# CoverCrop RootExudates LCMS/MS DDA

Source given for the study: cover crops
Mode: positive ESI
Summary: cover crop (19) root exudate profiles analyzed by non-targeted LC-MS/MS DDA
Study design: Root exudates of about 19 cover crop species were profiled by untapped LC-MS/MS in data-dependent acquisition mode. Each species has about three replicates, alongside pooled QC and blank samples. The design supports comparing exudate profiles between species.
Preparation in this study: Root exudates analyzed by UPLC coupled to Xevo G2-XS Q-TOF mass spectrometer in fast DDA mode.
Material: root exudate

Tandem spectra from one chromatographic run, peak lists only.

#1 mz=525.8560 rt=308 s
114.090	100%
114.097	37%
210.148	56%
228.161	61%
245.192	31%
253.150	25%
268.213	60%
268.225	29%
323.228	30%
324.754	82%
324.765	27%
331.247	25%
340.765	29%
341.241	30%
341.255	23%
381.297	95%
381.805	52%
453.338	24%

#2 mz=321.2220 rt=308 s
93.070	4%
95.085	13%
97.101	6%
105.070	3%
121.102	9%
122.100	3%
123.042	3%
123.079	3%
131.094	3%
140.107	100%
141.108	3%
145.101	4%
157.134	46%
161.102	3%
163.112	11%
221.134	4%
225.128	4%
239.142	3%

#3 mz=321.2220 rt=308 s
95.049	4%
95.085	13%
97.101	6%
105.075	4%
119.089	5%
121.102	5%
122.100	5%
123.045	6%
123.080	6%
133.101	3%
140.107	100%
141.111	4%
145.101	4%
157.134	41%
163.109	10%
163.121	7%
166.131	4%
239.147	3%

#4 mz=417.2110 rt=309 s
89.061	37%
114.092	14%
131.095	27%
133.085	53%
133.095	28%
144.075	31%
144.085	20%
148.044	12%
152.069	12%
177.117	15%
190.134	14%
220.136	14%
224.169	22%
253.231	17%
254.135	12%
290.150	14%
377.142	12%
417.208	100%

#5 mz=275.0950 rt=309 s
94.064	76%
96.083	50%
114.088	54%
119.087	42%
134.096	41%
142.072	53%
144.057	43%
147.121	74%
158.099	47%
158.107	57%
176.105	100%
176.113	49%
209.146	52%
229.127	44%
230.098	80%
246.115	65%
257.135	47%
258.151	51%

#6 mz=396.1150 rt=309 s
133.109	2%
145.087	6%
201.062	2%
275.143	2%
276.152	3%
285.107	7%
296.127	8%
305.064	4%
340.117	100%
341.117	13%
341.136	6%
352.151	30%
353.155	5%

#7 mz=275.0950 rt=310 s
94.067	100%
95.057	56%
110.100	45%
115.061	42%
117.071	63%
119.078	46%
119.087	45%
145.106	47%
155.091	45%
157.105	66%
168.065	61%
171.083	45%
172.121	58%
176.108	61%
187.072	41%
215.117	45%
215.154	45%
258.150	91%

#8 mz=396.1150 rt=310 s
145.091	3%
256.142	3%
281.186	3%
285.112	5%
296.130	6%
340.116	100%
341.121	12%
341.137	3%
352.148	23%
352.164	16%
379.224	3%

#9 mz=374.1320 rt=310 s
93.076	2%
107.090	5%
114.055	5%
146.096	3%
151.081	2%
152.077	2%
164.112	4%
178.050	2%
192.067	17%
192.102	13%
220.097	52%
220.132	6%
221.097	4%
248.128	100%
249.127	5%
249.134	8%
276.124	11%
328.154	7%

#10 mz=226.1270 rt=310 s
128.063	2%
142.081	1%
157.093	1%
170.096	1%
170.107	2%
172.120	2%
181.099	1%
182.093	2%
183.101	1%
196.113	36%
197.115	5%
198.121	2%
210.128	71%
211.094	1%
211.136	100%
212.115	1%
212.141	11%

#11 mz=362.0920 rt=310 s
94.066	30%
114.096	31%
121.070	17%
123.091	11%
131.087	20%
140.071	49%
152.031	20%
163.081	13%
163.092	12%
181.089	14%
182.080	18%
198.118	100%
199.110	15%
199.147	24%
203.024	11%
207.069	14%
280.153	24%
344.220	15%

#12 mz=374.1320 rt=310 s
114.054	4%
114.093	2%
135.079	6%
148.113	6%
177.095	3%
178.049	2%
187.116	3%
192.063	6%
192.074	7%
192.103	5%
220.096	51%
220.129	3%
221.099	4%
230.117	3%
248.128	100%
249.130	8%
276.125	7%
328.155	7%

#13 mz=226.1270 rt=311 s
119.083	2%
157.092	3%
169.083	1%
170.099	7%
182.097	2%
182.107	2%
183.110	1%
184.106	1%
184.115	2%
195.097	2%
196.114	48%
197.105	1%
197.115	5%
197.124	2%
198.131	1%
210.127	62%
211.135	100%
212.139	14%

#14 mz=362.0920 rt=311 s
94.064	55%
105.078	20%
119.086	16%
131.086	16%
136.077	15%
140.070	62%
149.095	22%
154.084	24%
168.152	14%
176.145	16%
180.102	28%
182.078	14%
198.112	100%
199.107	26%
199.121	14%
280.154	38%
280.165	14%
345.180	17%

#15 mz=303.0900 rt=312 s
94.062	47%
108.089	37%
117.069	29%
137.062	24%
140.111	24%
143.088	50%
146.099	24%
147.058	24%
148.074	25%
151.114	35%
152.093	30%
157.097	26%
159.118	30%
163.118	24%
221.131	64%
222.147	100%
243.145	57%
286.095	26%

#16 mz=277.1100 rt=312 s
95.046	28%
95.095	45%
105.033	56%
121.063	34%
133.063	36%
133.091	30%
147.071	42%
150.060	37%
161.128	39%
178.084	31%
178.150	28%
179.149	39%
185.101	55%
201.043	66%
201.053	41%
216.106	54%
219.170	100%
248.122	32%

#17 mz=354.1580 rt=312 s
88.038	7%
91.055	7%
105.072	22%
114.094	7%
116.033	8%
133.101	10%
134.045	28%
143.083	28%
143.091	19%
145.068	8%
161.095	95%
189.093	12%
190.096	11%
196.170	9%
295.276	15%
296.148	100%
297.149	14%
354.163	11%

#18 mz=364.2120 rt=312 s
86.070	12%
91.053	12%
97.065	23%
107.048	12%
112.112	21%
114.090	29%
121.102	12%
122.061	13%
129.104	33%
137.101	14%
149.092	14%
154.126	29%
163.114	16%
165.092	13%
168.040	13%
182.122	23%
200.130	100%
323.141	23%

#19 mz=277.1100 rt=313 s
82.068	59%
91.058	46%
94.073	52%
100.115	37%
119.087	40%
120.083	53%
131.084	51%
135.082	40%
149.095	37%
152.074	45%
159.050	53%
171.080	43%
177.114	42%
179.030	37%
179.083	47%
187.117	36%
201.045	100%
201.060	61%

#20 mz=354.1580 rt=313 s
88.038	9%
105.070	5%
116.037	7%
116.044	6%
119.086	8%
128.063	6%
133.102	9%
134.045	18%
134.054	6%
143.084	34%
143.096	7%
161.096	100%
189.092	18%
196.172	6%
213.200	6%
295.279	13%
296.147	60%
338.111	9%

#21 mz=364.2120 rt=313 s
114.093	23%
129.105	33%
131.088	41%
143.095	24%
149.094	22%
154.119	50%
159.090	21%
182.115	19%
182.124	38%
188.115	17%
190.104	30%
200.120	36%
200.132	100%
263.127	23%
265.147	17%
277.146	27%
323.129	26%
347.197	32%

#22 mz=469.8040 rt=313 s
114.092	100%
155.129	19%
196.172	21%
209.162	14%
210.150	59%
213.197	9%
228.159	32%
245.186	13%
268.211	19%
275.706	8%
276.724	11%
309.255	9%
322.249	19%
323.231	16%
324.751	14%
324.766	9%
331.745	12%
341.250	15%

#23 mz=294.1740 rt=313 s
74.024	4%
77.037	1%
84.080	15%
88.040	16%
88.046	6%
91.055	3%
93.070	7%
107.089	1%
109.066	8%
121.096	2%
121.107	2%
130.086	100%
131.084	8%
131.092	4%
149.095	5%
177.099	2%
223.138	2%
234.152	2%

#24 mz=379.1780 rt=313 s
71.061	32%
112.111	25%
112.119	35%
114.093	24%
121.101	24%
145.098	22%
164.048	22%
193.090	36%
198.145	23%
204.085	26%
226.124	34%
279.131	29%
318.206	31%
319.144	25%
321.168	58%
361.170	31%
361.197	100%
362.202	40%

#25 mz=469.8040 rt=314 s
114.092	100%
196.166	13%
196.174	27%
210.150	73%
212.171	18%
228.161	29%
268.215	54%
268.714	21%
275.207	13%
322.252	26%
323.236	14%
324.754	15%
326.293	11%
341.246	23%
435.330	12%
435.346	17%
436.334	15%
453.345	14%

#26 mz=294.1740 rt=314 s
74.023	4%
74.026	2%
84.081	19%
88.040	23%
91.055	2%
93.070	9%
105.071	2%
107.083	2%
109.066	10%
121.105	2%
130.087	100%
131.078	2%
131.087	12%
149.098	6%
149.106	2%
171.086	2%
195.029	2%
212.057	2%

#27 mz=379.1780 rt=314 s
71.061	51%
113.118	36%
144.103	42%
149.098	39%
153.143	36%
198.111	36%
198.152	42%
214.145	32%
263.117	39%
263.132	33%
297.121	33%
315.213	33%
321.143	42%
321.157	34%
321.179	67%
361.195	97%
362.195	48%
379.182	100%

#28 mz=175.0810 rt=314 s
77.040	6%
91.054	27%
103.054	11%
105.070	88%
115.056	19%
117.069	11%
119.053	8%
119.085	37%
128.062	4%
131.049	8%
141.070	32%
141.080	7%
142.077	100%
143.081	8%
145.067	21%
146.073	8%
157.102	18%
160.090	7%

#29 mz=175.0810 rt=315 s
79.055	7%
91.054	27%
103.052	9%
105.070	84%
115.054	10%
117.072	27%
119.048	6%
119.086	37%
128.064	8%
129.070	13%
141.070	26%
141.077	7%
142.077	100%
143.083	9%
145.063	17%
146.069	9%
157.102	10%
160.086	7%

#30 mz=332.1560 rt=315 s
91.053	3%
93.070	9%
121.103	13%
131.086	21%
149.097	12%
150.054	17%
150.061	7%
153.076	3%
164.071	3%
166.087	26%
168.066	100%
168.101	8%
169.071	5%
192.070	6%
193.072	3%
246.119	3%
314.177	26%
315.180	5%

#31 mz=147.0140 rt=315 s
65.040	19%
75.027	5%
77.042	5%
79.057	5%
91.055	100%
92.051	15%
101.042	8%
102.034	75%
105.067	5%
105.072	5%
115.055	8%
117.071	12%
119.051	20%
119.063	8%
119.084	11%
129.048	6%
130.029	25%
132.080	5%

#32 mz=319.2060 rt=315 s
73.039	15%
83.087	4%
91.056	4%
93.070	6%
105.071	4%
121.102	24%
131.087	44%
137.072	47%
147.119	4%
149.093	22%
149.101	19%
155.085	4%
155.119	100%
156.119	7%
219.157	4%
237.163	32%
238.162	4%
274.209	6%

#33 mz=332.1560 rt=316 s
91.053	3%
93.070	10%
121.101	14%
122.061	5%
131.085	25%
149.098	14%
150.055	22%
152.071	6%
153.080	3%
166.087	35%
168.065	100%
168.103	5%
169.071	4%
192.067	8%
193.070	4%
246.112	8%
314.175	31%
315.175	3%

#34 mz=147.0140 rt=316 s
65.040	13%
75.025	7%
77.041	4%
91.054	100%
92.049	8%
92.056	8%
101.044	12%
102.035	75%
103.054	4%
105.068	13%
115.055	10%
117.067	7%
117.076	5%
119.048	7%
119.065	6%
120.051	4%
129.046	10%
130.030	11%

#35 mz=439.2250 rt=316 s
114.090	37%
116.121	24%
139.083	18%
149.128	19%
165.096	20%
174.151	18%
184.109	18%
198.097	17%
210.123	28%
224.169	21%
240.240	37%
243.091	17%
266.187	20%
275.142	18%
289.154	17%
341.137	28%
396.244	25%
439.219	100%

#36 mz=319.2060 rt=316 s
73.041	17%
93.071	12%
109.077	7%
121.103	21%
131.085	29%
137.072	56%
149.096	31%
149.104	6%
150.099	5%
155.084	12%
155.118	100%
156.088	5%
156.125	5%
157.100	4%
219.121	6%
237.161	44%
238.165	6%
274.215	10%

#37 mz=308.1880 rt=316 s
81.069	2%
122.059	1%
123.067	1%
126.093	14%
136.075	4%
144.102	10%
152.099	1%
171.113	1%
178.125	1%
179.126	2%
179.137	5%
192.137	1%
192.146	2%
262.218	13%
263.226	2%
290.211	100%
291.202	3%
291.217	16%

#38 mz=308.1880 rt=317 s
81.072	2%
83.088	1%
122.058	3%
123.069	1%
126.092	5%
136.074	3%
144.103	3%
149.083	1%
179.132	4%
222.127	2%
262.218	12%
263.228	3%
290.211	100%
291.216	15%

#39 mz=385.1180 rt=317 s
84.083	6%
95.048	4%
108.089	5%
121.103	4%
127.038	8%
149.143	4%
195.063	58%
213.073	100%
214.078	5%
227.129	5%
247.085	5%
281.098	92%
282.100	10%
282.116	6%
299.109	67%
300.111	7%
340.154	8%
368.155	5%

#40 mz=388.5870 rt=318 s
114.091	54%
119.086	29%
121.107	33%
145.101	36%
148.121	33%
150.096	24%
155.130	28%
166.084	26%
182.154	32%
210.151	64%
211.157	26%
224.132	100%
225.130	24%
226.114	42%
239.161	35%
265.126	26%
311.125	24%
332.213	26%

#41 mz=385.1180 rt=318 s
95.053	4%
114.090	7%
121.073	5%
135.084	7%
148.051	7%
162.100	5%
175.042	5%
195.064	78%
213.073	86%
226.164	4%
264.051	5%
281.099	77%
284.136	5%
299.113	100%
300.113	6%
300.127	9%
340.167	5%
368.155	8%

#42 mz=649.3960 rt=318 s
133.087	100%
140.077	41%
143.111	42%
177.117	49%
245.150	42%
327.196	38%
375.139	48%
515.272	42%
518.242	38%
590.241	98%
591.219	47%
619.328	51%
631.332	38%
631.851	42%
632.236	38%
633.360	95%
633.381	72%
640.426	46%

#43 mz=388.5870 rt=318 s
114.089	30%
148.080	16%
182.151	19%
182.162	27%
185.099	20%
206.120	22%
208.088	15%
210.144	20%
210.153	50%
224.127	100%
226.113	27%
226.145	75%
238.141	33%
239.156	15%
301.172	15%
343.318	18%
349.163	16%
372.262	24%

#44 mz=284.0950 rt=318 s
107.088	39%
132.088	35%
143.085	33%
145.109	42%
148.087	42%
157.090	100%
161.149	50%
162.099	39%
169.117	44%
170.095	34%
183.119	39%
202.129	34%
226.087	71%
238.124	40%
249.163	48%
266.085	44%
266.193	63%
267.005	39%

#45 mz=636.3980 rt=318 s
87.042	7%
89.060	28%
99.082	12%
133.087	100%
143.107	22%
151.102	6%
177.114	58%
187.129	6%
221.138	13%
231.160	20%
239.148	10%
275.185	10%
319.219	7%
425.272	8%
469.307	9%
619.385	30%
620.381	8%
620.406	9%

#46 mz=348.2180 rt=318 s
140.143	100%
140.149	46%
141.146	7%
147.083	8%
148.076	4%
149.090	7%
163.111	4%
166.122	12%
171.019	5%
175.079	8%
184.103	7%
193.089	8%
203.152	5%
206.105	6%
289.106	9%
307.154	15%
322.113	4%
348.218	7%

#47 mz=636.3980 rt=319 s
89.059	15%
131.068	14%
133.087	100%
143.109	32%
177.113	49%
187.129	14%
187.136	10%
195.120	9%
231.156	19%
231.168	18%
275.187	26%
293.205	13%
319.211	11%
425.282	10%
594.212	8%
619.394	84%
620.404	16%
636.403	32%

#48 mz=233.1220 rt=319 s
91.053	77%
91.061	33%
93.074	19%
103.057	29%
105.071	65%
107.088	26%
117.070	29%
119.086	36%
119.093	22%
128.068	22%
129.070	17%
131.086	95%
135.043	23%
143.088	25%
145.103	100%
156.093	21%
159.116	38%
187.148	29%

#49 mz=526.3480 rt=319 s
114.091	84%
210.150	47%
227.174	20%
228.157	52%
245.186	19%
268.212	37%
268.225	23%
268.717	20%
324.759	100%
331.752	39%
340.259	21%
341.240	34%
381.298	63%
381.797	37%
397.290	23%
439.379	23%
453.834	37%
454.338	35%

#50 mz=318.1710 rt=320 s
83.090	7%
108.083	10%
110.060	8%
120.087	6%
131.089	8%
132.098	7%
136.076	12%
137.072	10%
149.090	6%
154.082	51%
154.090	100%
198.119	6%
218.052	7%
218.154	9%
236.057	6%
236.065	6%
237.162	29%
275.169	10%

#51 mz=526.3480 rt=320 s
114.091	100%
210.150	59%
227.174	28%
228.161	91%
245.192	24%
268.211	57%
268.714	23%
324.751	45%
325.258	28%
340.744	25%
341.245	35%
381.295	89%
381.312	24%
381.801	51%
436.320	23%
444.825	31%
453.828	34%
454.337	47%

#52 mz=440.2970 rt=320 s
86.102	22%
114.091	100%
114.098	32%
129.099	22%
129.107	33%
157.133	22%
185.138	43%
209.166	24%
212.172	30%
228.161	56%
238.148	23%
253.189	23%
291.165	24%
298.227	40%
324.759	30%
382.191	28%
382.208	64%
422.190	22%

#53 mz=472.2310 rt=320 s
472.255	100%
472.307	1%

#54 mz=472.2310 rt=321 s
472.255	100%
472.317	1%

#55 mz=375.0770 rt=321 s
100.112	15%
112.116	14%
119.048	16%
147.044	100%
148.046	17%
167.128	12%
169.025	15%
178.082	12%
189.133	20%
210.149	12%
212.132	50%
213.198	13%
217.135	15%
229.067	88%
229.082	12%
276.159	16%
335.155	30%
357.155	12%

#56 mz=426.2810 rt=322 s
99.045	16%
111.044	18%
114.092	100%
114.101	14%
148.122	15%
182.149	19%
196.172	30%
210.153	34%
212.175	16%
213.198	33%
220.183	15%
276.738	14%
322.249	16%
323.238	20%
326.280	24%
385.199	23%
408.149	15%
408.247	14%

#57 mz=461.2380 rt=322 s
114.091	40%
122.069	15%
131.089	14%
133.096	32%
144.077	26%
161.116	15%
189.104	15%
237.114	15%
293.114	50%
303.156	16%
307.166	18%
335.157	17%
335.181	25%
348.120	18%
351.200	15%
416.251	15%
443.264	16%
461.239	100%

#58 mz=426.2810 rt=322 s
114.092	100%
114.100	37%
148.121	17%
163.118	15%
174.148	24%
210.144	22%
210.156	17%
213.196	35%
220.187	48%
230.218	21%
268.720	23%
322.249	20%
323.236	22%
326.275	19%
326.289	30%
342.256	17%
390.323	16%
426.276	51%

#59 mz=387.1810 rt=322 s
93.072	2%
105.078	2%
107.052	3%
110.105	2%
114.089	3%
121.065	3%
121.100	4%
131.083	2%
149.097	4%
182.163	3%
188.072	2%
197.139	2%
206.115	3%
224.127	9%
247.166	100%
248.167	7%
248.182	3%
288.205	2%

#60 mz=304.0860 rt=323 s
94.065	14%
98.103	20%
121.082	15%
122.085	15%
133.064	10%
133.101	12%
139.080	10%
150.126	22%
156.143	11%
171.145	13%
173.100	11%
176.149	9%
205.189	14%
214.133	16%
222.079	22%
223.145	100%
228.144	11%
263.128	17%

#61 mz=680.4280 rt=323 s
87.043	9%
89.058	14%
133.084	38%
133.093	28%
143.103	6%
143.113	8%
175.100	8%
177.112	29%
177.121	8%
219.122	9%
265.165	7%
363.244	6%
371.237	9%
573.749	9%
637.892	6%
663.414	100%
664.418	46%
680.428	7%

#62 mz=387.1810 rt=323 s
107.050	2%
114.089	3%
121.106	3%
131.083	2%
149.101	4%
151.139	2%
183.094	3%
187.131	2%
204.139	2%
206.116	6%
224.128	15%
238.170	2%
247.167	100%
247.191	2%
248.171	9%
256.174	2%
270.159	2%
347.179	2%

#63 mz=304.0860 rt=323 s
94.065	13%
112.039	12%
112.080	9%
121.074	11%
132.092	12%
145.109	8%
160.109	10%
171.153	12%
174.149	18%
177.064	10%
178.120	9%
178.129	14%
181.997	8%
221.101	12%
222.083	61%
223.144	100%
240.103	10%
286.186	12%

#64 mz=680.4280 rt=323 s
89.056	14%
89.063	14%
99.081	11%
113.097	5%
133.088	59%
177.116	30%
218.138	5%
221.146	10%
239.147	15%
265.164	6%
319.217	5%
327.203	16%
363.237	12%
386.268	5%
470.302	7%
663.416	100%
664.423	31%
680.419	6%

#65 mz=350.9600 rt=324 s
105.071	60%
115.058	28%
119.086	62%
121.066	33%
131.087	66%
143.089	37%
149.101	62%
151.112	29%
159.081	100%
163.074	31%
176.110	31%
186.112	35%
187.081	61%
188.089	32%
194.175	31%
205.087	83%
251.161	40%
293.134	29%

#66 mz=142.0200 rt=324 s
60.986	12%
60.991	19%
68.048	11%
96.043	10%
99.893	8%
100.958	9%
101.038	9%
102.047	26%
115.054	76%
115.061	61%
115.066	30%
116.048	9%
116.058	9%
126.044	9%
127.060	13%
128.062	100%
128.070	17%
140.061	15%

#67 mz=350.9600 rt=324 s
93.074	18%
105.069	19%
107.050	15%
109.067	16%
118.078	17%
119.085	34%
131.087	100%
133.100	16%
143.085	17%
145.066	21%
149.100	26%
150.102	15%
159.073	23%
160.086	17%
177.088	25%
178.098	18%
188.081	23%
188.090	20%

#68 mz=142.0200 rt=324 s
55.022	11%
60.985	14%
60.990	11%
67.020	12%
68.057	10%
77.039	7%
78.035	16%
83.013	7%
89.044	22%
96.044	7%
115.040	18%
115.052	74%
115.091	7%
115.156	11%
116.056	38%
126.045	7%
127.054	30%
128.063	100%

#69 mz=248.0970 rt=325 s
91.054	21%
105.072	26%
117.070	26%
129.071	24%
131.084	18%
142.077	38%
143.086	19%
145.103	27%
146.061	24%
147.045	21%
157.103	69%
159.116	22%
185.096	100%
187.098	20%
188.113	17%
213.092	39%
230.116	83%
230.128	22%

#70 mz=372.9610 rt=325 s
93.075	36%
120.018	42%
120.024	33%
121.101	31%
149.059	51%
149.103	44%
175.114	40%
210.116	55%
215.104	32%
245.073	95%
245.086	100%
246.080	38%
257.132	46%
281.179	34%
333.166	35%
355.240	47%
356.192	52%
356.227	39%

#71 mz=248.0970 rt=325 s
91.054	33%
105.069	22%
115.058	43%
129.065	28%
129.074	14%
130.081	14%
142.077	47%
144.091	17%
146.065	15%
148.075	21%
157.102	42%
159.115	38%
175.039	15%
185.097	100%
186.105	15%
202.122	34%
213.096	16%
230.116	77%

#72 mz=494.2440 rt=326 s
494.268	100%
494.314	1%

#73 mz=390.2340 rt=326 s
91.055	11%
105.072	16%
107.084	13%
114.092	14%
121.103	19%
131.087	30%
145.099	12%
145.106	11%
149.096	100%
150.100	10%
168.101	15%
173.103	16%
191.106	24%
208.127	19%
208.137	32%
226.143	89%
227.148	11%
372.257	30%

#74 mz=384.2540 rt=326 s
100.120	11%
114.092	100%
148.123	12%
155.128	15%
156.138	6%
172.158	5%
182.153	7%
196.172	15%
205.130	6%
209.167	8%
210.145	11%
213.196	8%
279.204	7%
280.195	5%
317.108	5%
322.253	9%
326.278	7%
367.234	5%
